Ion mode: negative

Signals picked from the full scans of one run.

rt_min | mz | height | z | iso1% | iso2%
3.69 | 502.050 | 6.0e1 | - | - | -
3.71 | 508.099 | 8.1e1 | 1 | 30 | -
3.72 | 351.124 | 1.1e2 | - | - | -
3.74 | 837.191 | 7.5e1 | - | - | -
3.74 | 223.067 | 5.0e1 | - | - | -
3.75 | 739.212 | 4.4e3 | 1 | 32 | 10
3.75 | 838.143 | 1.9e2 | - | - | -
3.75 | 839.149 | 1.7e2 | - | - | -
3.75 | 1133.326 | 9.9e1 | - | - | -
3.75 | 792.132 | 7.5e1 | - | - | -
3.75 | 593.155 | 3.9e1 | - | - | -
3.75 | 857.170 | 3.9e1 | - | - | -
3.76 | 444.004 | 8.1e1 | 1 | 31 | -
3.80 | 434.066 | 5.8e1 | - | - | -
3.81 | 450.067 | 6.6e1 | 1 | 25 | -
3.81 | 583.203 | 3.9e1 | 1 | 44 | -
3.82 | 532.050 | 7.1e1 | - | - | -
3.82 | 310.101 | 5.2e1 | - | - | -
3.83 | 530.042 | 4.2e2 | - | - | -
3.83 | 206.058 | 2.5e2 | 1 | 14 | -
3.83 | 811.302 | 5.1e1 | 1 | 43 | -
3.84 | 385.094 | 4.4e3 | - | - | -
3.84 | 386.116 | 1.9e3 | - | - | -
3.84 | 205.045 | 1.4e3 | - | - | -
3.84 | 771.237 | 6.7e2 | 1 | 35 | 11
3.84 | 1210.287 | 5.4e2 | 1 | 103 | 46
3.84 | 871.171 | 3.7e2 | 1 | 43 | 45
3.84 | 265.074 | 2.6e2 | - | - | -
3.84 | 164.049 | 2.4e2 | - | - | -
3.84 | 325.096 | 2.1e2 | 1 | 18 | -
3.84 | 295.088 | 1.1e2 | - | - | -
3.84 | 483.093 | 8.9e1 | - | - | -
3.84 | 179.072 | 7.5e1 | - | - | -
3.84 | 1598.416 | 5.6e1 | - | - | -
3.84 | 528.042 | 5.0e1 | - | - | -
3.84 | 807.213 | 4.7e1 | - | - | -
3.85 | 824.154 | 7.5e2 | 1 | 48 | 16
3.85 | 247.063 | 6.6e2 | - | - | -
3.85 | 387.127 | 4.2e2 | - | - | -
3.85 | 190.027 | 3.9e2 | 1 | 13 | -
3.85 | 769.230 | 2.1e2 | 1 | 45 | -
3.85 | 224.069 | 2.1e2 | - | - | -
3.85 | 551.183 | 1.6e2 | 1 | 33 | -
3.85 | 607.171 | 1.1e2 | 1 | 39 | -
3.85 | 501.090 | 1.1e2 | - | - | -
3.85 | 870.167 | 8.2e1 | - | - | -
3.85 | 421.091 | 8.0e1 | - | - | -
3.85 | 822.159 | 6.0e1 | - | - | -
3.85 | 813.217 | 5.9e1 | - | - | -
3.85 | 793.230 | 5.6e1 | - | - | -
3.85 | 116.929 | 5.3e1 | - | - | -
3.86 | 223.060 | 1.1e3 | - | - | -
3.86 | 531.051 | 2.4e2 | - | - | -
3.86 | 473.095 | 9.0e1 | - | - | -
3.86 | 221.083 | 7.6e1 | - | - | -
3.87 | 581.193 | 5.6e1 | - | - | -
3.88 | 593.159 | 3.1e2 | 1 | 31 | -
3.88 | 431.203 | 8.8e1 | - | - | -
3.88 | 468.159 | 6.9e1 | - | - | -
3.89 | 231.064 | 1.1e3 | - | - | -
3.89 | 232.076 | 2.1e2 | - | - | -
3.90 | 233.069 | 1.1e2 | - | - | -
3.90 | 755.208 | 7.2e1 | 1 | 29 | -
3.91 | 549.091 | 1.6e2 | - | - | -
3.91 | 137.012 | 4.8e1 | - | - | -
3.92 | 875.181 | 1.8e2 | 1 | 29 | -
3.92 | 525.055 | 8.2e1 | - | - | -
3.92 | 956.156 | 6.5e1 | - | - | -
3.92 | 547.996 | 4.5e1 | - | - | -
3.93 | 479.065 | 1.3e3 | - | - | -
3.93 | 509.060 | 3.2e2 | 1 | 23 | -
3.93 | 575.986 | 2.1e2 | 1 | 32 | -
3.93 | 480.077 | 2.0e2 | - | - | -
3.93 | 1008.054 | 1.1e2 | - | - | -
3.93 | 861.183 | 1.0e2 | 1 | 43 | -
3.93 | 482.077 | 8.1e1 | - | - | -
3.93 | 977.136 | 6.8e1 | - | - | -
3.94 | 481.065 | 3.8e2 | - | - | -
3.94 | 493.065 | 2.2e2 | - | - | -
3.94 | 483.070 | 5.5e1 | - | - | -
3.95 | 506.128 | 2.4e2 | - | - | -
3.96 | 389.131 | 2.6e2 | - | - | -
3.96 | 551.179 | 1.6e2 | 1 | 34 | -
3.96 | 341.107 | 7.4e1 | - | - | -
3.96 | 193.054 | 7.2e1 | - | - | -
3.97 | 916.109 | 4.1e1 | - | - | -
3.97 | 578.175 | 3.9e1 | - | - | -
3.97 | 577.162 | 1.4e2 | - | - | -
3.98 | 609.152 | 8.6e2 | 1 | 32 | 10
3.98 | 386.120 | 7.0e2 | 1 | 20 | -
3.98 | 205.050 | 6.8e2 | 1 | 15 | -
3.98 | 223.063 | 6.2e2 | 1 | 12 | -
3.98 | 824.160 | 4.1e2 | 1 | 68 | -
3.98 | 247.064 | 2.7e2 | - | - | -
3.98 | 190.029 | 1.3e2 | - | - | -
3.98 | 265.075 | 8.4e1 | - | - | -
3.98 | 455.083 | 6.5e1 | - | - | -
3.98 | 427.099 | 5.1e1 | - | - | -
3.98 | 607.163 | 4.8e1 | - | - | -
3.99 | 164.050 | 1.0e2 | - | - | -
3.99 | 474.009 | 7.1e1 | - | - | -
3.99 | 769.227 | 6.2e1 | - | - | -
3.99 | 439.038 | 5.2e1 | - | - | -
3.99 | 520.198 | 4.5e1 | - | - | -
3.99 | 295.089 | 4.0e1 | - | - | -
4.00 | 681.244 | 1.5e2 | 1 | 41 | -
4.02 | 433.210 | 7.8e1 | - | - | -
4.03 | 431.196 | 4.2e2 | 1 | 24 | -
4.03 | 385.190 | 3.2e2 | - | - | -
4.03 | 352.112 | 6.7e1 | - | - | -
4.03 | 223.138 | 5.6e1 | - | - | -
4.03 | 153.094 | 5.3e1 | - | - | -
4.03 | 161.048 | 4.0e1 | - | - | -
4.03 | 433.219 | 8.7e1 | - | - | -
4.04 | 389.130 | 1.7e2 | - | - | -
4.04 | 193.054 | 1.2e2 | - | - | -
4.04 | 551.185 | 8.6e1 | - | - | -
4.05 | 369.087 | 4.9e2 | 1 | 18 | -
4.10 | 755.210 | 1.2e2 | 1 | 41 | -
4.13 | 533.167 | 5.9e1 | 1 | 34 | -
4.14 | 1341.360 | 4.0e1 | - | - | -
4.16 | 648.171 | 6.6e1 | - | - | -
4.17 | 369.086 | 2.2e2 | 1 | 22 | -
4.17 | 460.134 | 1.3e2 | 1 | 28 | -
4.19 | 137.014 | 5.6e1 | - | - | -
4.20 | 513.215 | 1.4e2 | - | - | -
4.20 | 209.048 | 5.0e1 | - | - | -
4.21 | 769.209 | 6.0e1 | - | - | -
4.25 | 389.130 | 7.4e1 | - | - | -
4.26 | 593.148 | 4.6e3 | - | - | -
4.26 | 594.161 | 1.5e3 | 1 | 27 | -
4.26 | 692.076 | 2.0e2 | - | - | -
4.26 | 693.078 | 1.5e2 | 1 | 30 | 23
4.26 | 402.097 | 6.7e1 | - | - | -
4.27 | 322.098 | 2.8e2 | 1 | 26 | 6
4.27 | 646.063 | 1.3e2 | - | - | -
4.27 | 1187.325 | 1.3e2 | - | - | -
4.27 | 647.076 | 8.5e1 | 1 | 27 | -
4.27 | 262.074 | 5.3e1 | - | - | -
4.27 | 116.931 | 4.1e1 | - | - | -
4.27 | 691.132 | 4.0e1 | - | - | -
4.28 | 915.290 | 1.7e2 | 1 | 46 | -
4.28 | 160.041 | 4.2e1 | - | - | -
4.29 | 420.042 | 1.3e2 | - | - | -
4.30 | 235.123 | 1.0e2 | 1 | 14 | -
4.30 | 101.026 | 4.3e1 | - | - | -
4.32 | 581.199 | 3.9e1 | - | - | -
4.33 | 518.171 | 4.1e1 | - | - | -
4.34 | 623.165 | 9.7e1 | - | - | -
4.35 | 513.220 | 4.4e1 | - | - | -
4.37 | 753.230 | 1.2e2 | - | - | -
4.39 | 385.189 | 1.1e2 | 1 | 23 | -
4.39 | 431.202 | 4.7e1 | - | - | -
4.44 | 739.217 | 1.0e2 | - | - | -
4.44 | 329.144 | 5.2e1 | - | - | -
4.45 | 521.208 | 8.2e1 | - | - | -
4.47 | 797.335 | 1.3e2 | 1 | 57 | -
4.47 | 829.324 | 4.4e1 | 1 | 42 | 28
4.48 | 813.326 | 1.2e2 | - | - | -
4.52 | 480.061 | 2.6e3 | 1 | 25 | 16
4.52 | 509.056 | 1.9e2 | - | - | -
4.52 | 543.068 | 9.2e1 | - | - | -
4.52 | 1008.057 | 8.5e1 | - | - | -
4.52 | 1011.058 | 6.7e1 | - | - | -
4.52 | 1025.291 | 4.0e1 | - | - | -
4.52 | 446.046 | 1.4e3 | - | - | -
4.52 | 478.065 | 1.3e3 | - | - | -
4.52 | 447.055 | 1.0e3 | - | - | -
4.52 | 479.066 | 9.7e2 | - | - | -
4.52 | 448.068 | 6.3e2 | - | - | -
4.52 | 449.063 | 1.9e2 | - | - | -
4.52 | 575.989 | 1.6e2 | 1 | 40 | 22
4.52 | 955.148 | 1.1e2 | - | - | -
4.52 | 958.158 | 6.3e1 | - | - | -
4.52 | 557.026 | 5.7e1 | - | - | -
4.52 | 525.051 | 5.2e1 | - | - | -
4.53 | 464.078 | 1.4e2 | 1 | 20 | -
4.56 | 531.126 | 6.4e1 | 1 | 25 | -
4.56 | 510.068 | 5.7e1 | - | - | -
4.57 | 431.195 | 4.8e2 | 1 | 22 | 5
4.57 | 530.114 | 1.9e2 | - | - | -
4.57 | 485.114 | 6.7e1 | - | - | -
4.58 | 753.232 | 5.8e1 | 1 | 54 | -
4.61 | 578.164 | 1.7e3 | 1 | 25 | 6
4.61 | 1156.328 | 7.2e1 | - | - | -
4.62 | 577.151 | 4.8e3 | - | - | -
4.62 | 676.081 | 2.7e2 | - | - | -
4.62 | 678.090 | 9.5e1 | - | - | -
4.62 | 640.149 | 6.1e1 | 1 | 38 | -
4.66 | 565.200 | 1.6e2 | - | - | -
4.68 | 607.176 | 4.7e1 | - | - | -
4.69 | 521.209 | 2.2e2 | 1 | 39 | 8
4.69 | 329.142 | 1.7e2 | - | - | -
4.69 | 620.124 | 6.2e1 | - | - | -
4.70 | 359.157 | 8.5e1 | 1 | 26 | -
4.73 | 771.242 | 2.1e2 | 1 | 40 | -
4.77 | 717.284 | 5.9e1 | 1 | 40 | -
4.80 | 463.149 | 7.6e2 | 1 | 22 | -
4.80 | 562.068 | 5.3e2 | 1 | 25 | 6
4.80 | 888.210 | 2.9e2 | 1 | 42 | -
4.80 | 542.014 | 1.5e2 | - | - | -
4.80 | 505.130 | 1.1e2 | 1 | 31 | -
4.80 | 544.008 | 9.4e1 | - | - | -
4.80 | 179.059 | 9.3e1 | - | - | -
4.80 | 453.124 | 6.0e1 | - | - | -
4.80 | 560.074 | 5.1e1 | - | - | -
4.81 | 389.131 | 1.5e2 | 1 | 17 | -
4.81 | 517.077 | 1.4e2 | - | - | -
4.81 | 558.071 | 5.5e1 | - | - | -
4.82 | 387.172 | 5.0e1 | - | - | -
4.86 | 193.052 | 4.2e1 | - | - | -
4.88 | 455.039 | 6.3e1 | - | - | -
4.89 | 483.999 | 2.5e2 | - | - | -
4.89 | 505.140 | 6.0e1 | - | - | -
4.90 | 728.080 | 1.1e2 | - | - | -
4.90 | 116.929 | 5.9e1 | - | - | -
4.90 | 223.043 | 2.2e3 | - | - | -
4.90 | 732.065 | 2.0e3 | 1 | 60 | 18
4.90 | 339.075 | 9.3e2 | 1 | 18 | -
4.90 | 164.044 | 8.2e2 | - | - | -
4.90 | 224.066 | 7.3e2 | - | - | -
4.90 | 703.115 | 5.2e2 | 1 | 33 | 9
4.90 | 208.038 | 4.0e2 | - | - | -
4.90 | 439.000 | 3.9e2 | 1 | 28 | -
4.90 | 179.071 | 3.7e2 | - | - | -
4.90 | 730.061 | 3.4e2 | - | - | -
4.90 | 701.137 | 2.4e2 | - | - | -
4.90 | 223.419 | 1.7e2 | - | - | -
4.90 | 702.131 | 1.2e2 | - | - | -
4.90 | 165.051 | 1.2e2 | - | - | -
4.90 | 440.000 | 1.1e2 | - | - | -
4.90 | 736.091 | 1.0e2 | - | - | -
4.90 | 239.062 | 8.4e1 | - | - | -
4.90 | 163.044 | 7.9e1 | - | - | -
4.90 | 807.312 | 7.8e1 | - | - | -
4.90 | 209.045 | 7.4e1 | - | - | -
4.90 | 309.105 | 7.3e1 | - | - | -
4.90 | 178.065 | 7.3e1 | - | - | -
4.90 | 223.514 | 5.8e1 | - | - | -
4.90 | 207.033 | 5.6e1 | - | - | -
4.90 | 695.145 | 5.5e1 | - | - | -
4.90 | 166.064 | 5.4e1 | - | - | -
4.90 | 741.067 | 5.4e1 | - | - | -
4.90 | 747.054 | 4.8e1 | - | - | -
4.90 | 1077.166 | 4.3e1 | - | - | -
4.91 | 677.138 | 2.2e3 | 1 | 35 | -
4.91 | 427.106 | 3.7e2 | 1 | 26 | 7
4.91 | 731.064 | 2.9e2 | - | - | -
4.91 | 222.056 | 1.9e2 | - | - | -
4.91 | 225.065 | 1.6e2 | - | - | -
4.91 | 517.141 | 1.6e2 | 1 | 41 | -
4.91 | 149.025 | 1.5e2 | - | - | -
4.91 | 401.129 | 1.4e2 | - | - | -
4.91 | 165.055 | 1.3e2 | - | - | -
4.91 | 717.099 | 1.2e2 | 1 | 47 | -
4.91 | 737.082 | 9.1e1 | 1 | 37 | -
4.91 | 1070.139 | 7.6e1 | 1 | 103 | 85
4.91 | 147.047 | 7.1e1 | - | - | -
4.91 | 711.141 | 6.9e1 | - | - | -
4.91 | 748.059 | 6.1e1 | 1 | 69 | -
4.91 | 1074.159 | 5.5e1 | - | - | -
4.91 | 729.073 | 5.2e1 | - | - | -
4.91 | 357.138 | 5.1e1 | - | - | -
4.91 | 180.078 | 4.3e1 | - | - | -
4.92 | 561.130 | 1.2e2 | - | - | -
4.92 | 711.153 | 7.6e1 | 1 | 27 | -
4.92 | 665.144 | 6.5e1 | - | - | -
4.92 | 338.070 | 6.4e1 | - | - | -
4.92 | 768.045 | 5.1e1 | - | - | -
4.92 | 455.048 | 5.1e1 | - | - | -
4.93 | 445.120 | 8.8e1 | 1 | 32 | -
4.94 | 456.007 | 1.2e2 | - | - | -
4.94 | 351.159 | 5.4e1 | - | - | -
4.94 | 467.178 | 4.9e1 | - | - | -
4.95 | 467.166 | 4.1e1 | - | - | -
4.97 | 179.074 | 1.4e2 | - | - | -
4.97 | 392.994 | 4.4e1 | - | - | -
4.98 | 223.054 | 1.3e3 | - | - | -
4.98 | 421.998 | 6.8e1 | - | - | -
4.98 | 533.176 | 6.3e1 | - | - | -
4.98 | 737.077 | 4.7e1 | - | - | -
4.98 | 137.011 | 4.6e1 | - | - | -
4.99 | 133.014 | 6.9e2 | - | - | -
4.99 | 115.003 | 2.9e2 | 1 | 7 | -
4.99 | 526.010 | 6.4e1 | - | - | -
4.99 | 465.944 | 4.6e1 | - | - | -
5.00 | 717.082 | 6.1e1 | - | - | -
5.00 | 463.940 | 5.5e1 | - | - | -
5.03 | 494.085 | 9.2e1 | - | - | -
5.05 | 499.174 | 4.2e1 | - | - | -
5.07 | 357.143 | 1.2e2 | 1 | 23 | -
5.07 | 519.195 | 6.9e1 | - | - | -
5.09 | 389.130 | 4.3e1 | - | - | -
5.11 | 207.032 | 6.1e1 | - | - | -
5.12 | 416.111 | 7.1e1 | - | - | -
5.14 | 469.211 | 1.1e2 | - | - | -
5.24 | 775.256 | 1.0e2 | - | - | -
5.26 | 501.166 | 6.4e1 | - | - | -
5.27 | 775.247 | 9.0e1 | - | - | -
5.27 | 500.163 | 7.5e1 | - | - | -
5.28 | 561.009 | 4.3e1 | - | - | -
5.29 | 462.094 | 1.2e3 | 1 | 24 | 19
5.29 | 478.092 | 6.8e2 | 1 | 23 | 22
5.29 | 789.233 | 1.1e2 | 1 | 50 | -
5.34 | 821.333 | 7.5e1 | 1 | 44 | -
5.35 | 837.329 | 7.5e1 | - | - | -
5.41 | 500.162 | 8.2e1 | - | - | -
5.43 | 691.104 | 4.1e1 | - | - | -
5.44 | 591.177 | 6.8e2 | 1 | 32 | 8
5.47 | 137.010 | 4.3e1 | - | - | -
5.60 | 591.176 | 5.9e1 | - | - | -
5.63 | 775.258 | 5.0e1 | - | - | -
5.65 | 225.113 | 5.2e1 | - | - | -
5.72 | 663.270 | 4.6e1 | - | - | -
5.73 | 508.101 | 6.2e1 | - | - | -
5.74 | 591.177 | 5.3e2 | 1 | 35 | 11
5.75 | 736.102 | 5.7e1 | - | - | -
5.77 | 808.328 | 5.9e1 | - | - | -
5.94 | 519.325 | 5.9e1 | - | - | -
5.99 | 529.031 | 5.7e1 | - | - | -
5.99 | 578.035 | 4.2e1 | - | - | -
5.99 | 954.229 | 3.9e1 | - | - | -
6.00 | 476.087 | 4.6e3 | - | - | -
6.00 | 477.106 | 1.9e3 | - | - | -
6.00 | 478.108 | 1.8e3 | - | - | -
6.00 | 479.119 | 3.2e2 | - | - | -
6.00 | 494.108 | 2.6e2 | 1 | 23 | -
6.00 | 953.246 | 1.1e2 | 1 | 40 | -
6.00 | 1006.147 | 7.2e1 | - | - | -
6.00 | 556.070 | 6.5e1 | - | - | -
6.00 | 137.013 | 4.2e1 | - | - | -
6.00 | 575.033 | 2.7e2 | 1 | 33 | 23
6.00 | 975.219 | 5.4e1 | - | - | -
6.02 | 492.106 | 1.4e3 | 1 | 22 | -
6.02 | 480.110 | 1.3e2 | - | - | -
6.04 | 495.114 | 6.0e1 | - | - | -
6.05 | 591.029 | 5.6e1 | - | - | -
6.06 | 591.181 | 7.0e1 | - | - | -
6.06 | 591.019 | 5.2e1 | - | - | -
6.17 | 551.186 | 1.5e2 | 1 | 30 | -
6.19 | 789.272 | 1.2e2 | - | - | -
6.22 | 137.010 | 4.4e1 | - | - | -
6.23 | 790.278 | 5.9e1 | - | - | -
6.28 | 519.322 | 5.8e1 | 1 | 31 | 26
6.35 | 137.011 | 4.1e1 | - | - | -
6.48 | 623.207 | 2.0e2 | 1 | 34 | -
6.58 | 789.278 | 4.1e1 | - | - | -
6.66 | 444.145 | 4.4e1 | - | - | -
6.66 | 623.212 | 4.2e1 | - | - | -
6.74 | 137.012 | 4.3e1 | - | - | -
7.37 | 137.011 | 4.0e1 | - | - | -
7.94 | 137.011 | 4.8e1 | - | - | -
8.71 | 116.929 | 1.2e2 | - | - | -
8.96 | 530.095 | 1.4e2 | 1 | 26 | -
9.09 | 137.011 | 4.3e1 | - | - | -
9.11 | 236.107 | 4.8e1 | - | - | -
9.32 | 115.922 | 4.1e1 | - | - | -
9.78 | 115.920 | 4.3e1 | - | - | -
10.12 | 125.877 | 4.1e1 | - | - | -
10.36 | 115.922 | 5.9e1 | - | - | -
10.52 | 125.876 | 4.1e1 | - | - | -
10.88 | 115.919 | 4.3e1 | - | - | -
10.97 | 115.920 | 6.4e1 | - | - | -
11.45 | 265.153 | 5.6e1 | - | - | -
11.56 | 265.150 | 4.8e1 | - | - | -
11.59 | 197.810 | 4.4e1 | - | - | -
12.57 | 485.295 | 4.3e1 | - | - | -
12.64 | 311.174 | 4.9e1 | - | - | -
12.75 | 485.284 | 4.1e1 | - | - | -
12.80 | 485.291 | 5.4e1 | - | - | -
12.90 | 311.176 | 5.0e1 | - | - | -
13.23 | 263.168 | 4.3e1 | - | - | -
13.38 | 485.288 | 7.6e1 | - | - | -
13.61 | 485.284 | 6.3e1 | - | - | -
13.69 | 485.289 | 5.1e1 | - | - | -
13.86 | 134.896 | 4.5e1 | - | - | -
13.87 | 485.292 | 4.4e1 | - | - | -
14.12 | 134.895 | 4.4e1 | - | - | -
14.33 | 100.935 | 6.7e1 | - | - | -
14.38 | 405.273 | 3.9e1 | - | - | -
14.40 | 325.189 | 4.7e1 | - | - | -
14.50 | 134.896 | 6.9e1 | - | - | -
14.67 | 325.192 | 5.4e1 | - | - | -
14.69 | 134.899 | 6.0e1 | - | - | -
14.80 | 405.271 | 5.3e1 | - | - | -
14.87 | 325.189 | 4.9e1 | - | - | -
15.03 | 199.857 | 6.2e1 | - | - | -
15.22 | 200.860 | 6.1e1 | - | - | -
15.22 | 395.266 | 5.6e1 | - | - | -
15.23 | 216.858 | 4.6e1 | - | - | -
15.26 | 216.857 | 5.7e1 | - | - | -
15.34 | 200.858 | 5.9e1 | - | - | -
15.37 | 144.925 | 5.6e1 | - | - | -
15.40 | 293.186 | 4.3e1 | - | - | -
15.42 | 116.926 | 3.7e2 | - | - | -
15.56 | 200.861 | 7.7e1 | - | - | -
15.58 | 125.933 | 4.2e1 | - | - | -
15.59 | 136.895 | 4.1e1 | - | - | -
15.64 | 325.189 | 4.3e1 | - | - | -
15.64 | 200.859 | 9.6e1 | - | - | -
